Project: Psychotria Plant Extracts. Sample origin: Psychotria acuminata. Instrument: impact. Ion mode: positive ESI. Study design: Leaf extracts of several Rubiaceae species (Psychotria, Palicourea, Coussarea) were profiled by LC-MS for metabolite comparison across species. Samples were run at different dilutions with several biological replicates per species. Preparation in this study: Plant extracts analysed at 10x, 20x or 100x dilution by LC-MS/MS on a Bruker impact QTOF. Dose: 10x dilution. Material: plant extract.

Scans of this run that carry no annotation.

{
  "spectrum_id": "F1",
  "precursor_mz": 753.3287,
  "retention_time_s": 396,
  "ms2": [[165.0540, 0.172], [289.0603, 0.152], [359.1003, 0.281], [363.1319, 0.189], [377.1141, 0.404], [391.1292, 0.905], [392.1321, 0.266], [409.1381, 1.000], [410.1407, 0.289], [753.3199, 0.213]]
}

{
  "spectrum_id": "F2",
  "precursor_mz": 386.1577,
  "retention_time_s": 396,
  "ms2": [[127.0560, 0.175], [143.0728, 0.175], [144.0801, 1.000], [171.0917, 0.695], [180.0688, 0.173], [182.0778, 0.179], [183.0877, 0.177], [188.0697, 0.194], [263.0847, 0.247], [289.0605, 0.241]]
}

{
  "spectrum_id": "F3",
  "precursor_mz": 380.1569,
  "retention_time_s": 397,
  "ms2": [[143.0763, 0.366], [144.0821, 1.000], [145.0849, 0.271], [170.0959, 0.213], [247.1239, 0.289], [261.0595, 0.197], [263.0867, 0.175], [274.1218, 0.187], [289.0635, 0.217], [340.1141, 0.181]]
}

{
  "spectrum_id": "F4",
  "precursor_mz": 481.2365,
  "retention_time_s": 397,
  "ms2": [[138.0556, 0.219], [139.0375, 0.359], [144.0802, 1.000], [145.0877, 0.217], [168.0755, 0.212], [170.0967, 0.217], [180.0803, 0.253], [208.1017, 0.265], [210.0938, 0.174], [234.1289, 0.184]]
}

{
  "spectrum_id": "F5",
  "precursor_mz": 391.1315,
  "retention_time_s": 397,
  "ms2": [[165.0553, 0.349], [256.0990, 0.586], [257.1053, 0.958], [258.0991, 0.358], [285.1018, 0.952], [313.0957, 0.879], [318.1165, 0.455], [331.1053, 0.335], [345.1238, 1.000], [363.1319, 0.734]]
}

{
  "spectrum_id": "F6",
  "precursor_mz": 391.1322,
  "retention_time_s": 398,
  "ms2": [[165.0553, 0.409], [256.0992, 0.587], [257.1068, 0.984], [284.0920, 0.407], [285.1014, 1.000], [313.0977, 0.931], [318.1136, 0.491], [345.1229, 0.965], [363.1340, 0.653], [373.1184, 0.287]]
}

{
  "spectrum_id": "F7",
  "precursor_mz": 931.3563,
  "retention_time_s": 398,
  "ms2": [[179.0688, 0.053], [187.0370, 0.044], [208.0975, 0.816], [209.0995, 0.102], [211.0964, 0.124], [222.1112, 0.098], [240.1230, 1.000], [241.1249, 0.152], [692.2379, 0.105], [931.3502, 0.086]]
}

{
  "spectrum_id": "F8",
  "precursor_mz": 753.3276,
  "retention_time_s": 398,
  "ms2": [[289.0602, 0.133], [359.1013, 0.348], [363.1341, 0.147], [377.1124, 0.413], [378.1173, 0.118], [391.1279, 0.776], [392.1297, 0.226], [409.1378, 1.000], [410.1427, 0.220], [753.3200, 0.161]]
}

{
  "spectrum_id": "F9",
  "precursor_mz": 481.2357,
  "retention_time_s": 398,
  "ms2": [[139.0371, 0.306], [143.0733, 0.166], [144.0820, 1.000], [170.0972, 0.199], [208.0978, 0.166], [221.1102, 0.199], [222.1231, 0.175], [228.0957, 0.157], [262.1237, 0.204], [349.1549, 0.186]]
}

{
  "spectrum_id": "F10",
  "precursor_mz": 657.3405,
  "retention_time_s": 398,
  "ms2": [[165.0528, 1.000], [166.0567, 0.454], [170.0971, 0.582], [197.0796, 0.785], [222.1148, 0.588], [254.1371, 0.958], [264.1256, 0.714], [366.1676, 0.662], [384.1836, 0.389], [398.1942, 0.774]]
}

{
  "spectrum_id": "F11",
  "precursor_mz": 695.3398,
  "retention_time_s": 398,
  "ms2": [[178.0869, 0.231], [236.0923, 0.374], [266.1020, 0.507], [268.1201, 0.201], [278.1398, 0.174], [280.1181, 0.679], [294.0960, 0.271], [294.1305, 0.224], [298.1311, 0.248], [323.1584, 1.000]]
}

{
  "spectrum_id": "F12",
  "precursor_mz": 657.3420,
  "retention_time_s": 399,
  "ms2": [[165.0536, 1.000], [170.0974, 0.297], [179.0678, 0.340], [197.0813, 0.474], [254.1356, 0.715], [264.1222, 0.806], [334.1447, 0.320], [366.1724, 0.363], [384.1798, 0.404], [398.1971, 0.848]]
}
